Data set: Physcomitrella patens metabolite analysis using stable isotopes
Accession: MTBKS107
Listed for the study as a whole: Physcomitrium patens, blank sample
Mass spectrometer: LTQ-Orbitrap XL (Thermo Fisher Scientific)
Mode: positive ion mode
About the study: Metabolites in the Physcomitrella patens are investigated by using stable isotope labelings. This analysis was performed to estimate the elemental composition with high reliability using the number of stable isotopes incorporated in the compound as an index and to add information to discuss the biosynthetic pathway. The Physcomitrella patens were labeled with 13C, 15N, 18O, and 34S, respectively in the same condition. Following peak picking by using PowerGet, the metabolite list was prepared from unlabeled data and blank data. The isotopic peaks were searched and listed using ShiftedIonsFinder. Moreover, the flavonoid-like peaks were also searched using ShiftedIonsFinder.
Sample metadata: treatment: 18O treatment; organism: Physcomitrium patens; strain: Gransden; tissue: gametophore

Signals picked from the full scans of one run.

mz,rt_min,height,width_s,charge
129.127,40.85,1.0e5,15,-
636.424,40.85,7.1e4,40,1
199.169,40.85,5.3e4,17,-
672.416,40.85,3.6e4,12,1
456.683,40.85,3.1e4,15,2
655.390,40.85,2.6e4,12,1
457.686,40.85,2.5e4,15,2
587.467,40.98,7.0e4,190,-
911.573,40.98,3.3e4,193,1
289.253,40.98,2.4e4,14,-
314.342,41.03,5.5e4,14,1
520.340,41.12,1.4e5,16,1
374.363,41.12,1.4e5,14,1
440.410,41.16,7.3e4,11,1
928.599,41.21,1.2e5,201,1
804.539,41.21,5.7e4,121,1
497.311,41.21,4.2e4,11,1
532.348,41.21,3.9e4,19,1
750.523,41.21,2.6e4,185,1
794.453,41.21,1.9e4,22,1
867.474,41.35,1.8e4,14,-
390.303,41.39,6.9e4,123,1
536.166,41.39,3.5e4,475,-
588.470,41.39,2.9e4,184,-
404.319,41.48,5.3e4,112,-
326.378,41.53,4.1e4,14,1
735.541,41.58,3.5e4,262,-
593.505,41.58,3.4e4,243,1
415.212,41.62,2.0e4,14,1
111.117,41.76,5.9e4,16,-
1130.685,41.76,2.1e4,96,-
199.169,41.80,1.3e5,16,1
1130.351,41.85,3.6e4,99,1
1128.680,41.89,6.1e4,85,-
477.279,41.89,2.9e4,237,2
573.488,41.94,5.7e4,399,-
313.274,41.94,4.2e4,284,-
386.363,41.94,2.3e4,14,-
587.423,41.98,2.0e4,13,1
916.608,42.03,1.2e5,286,1
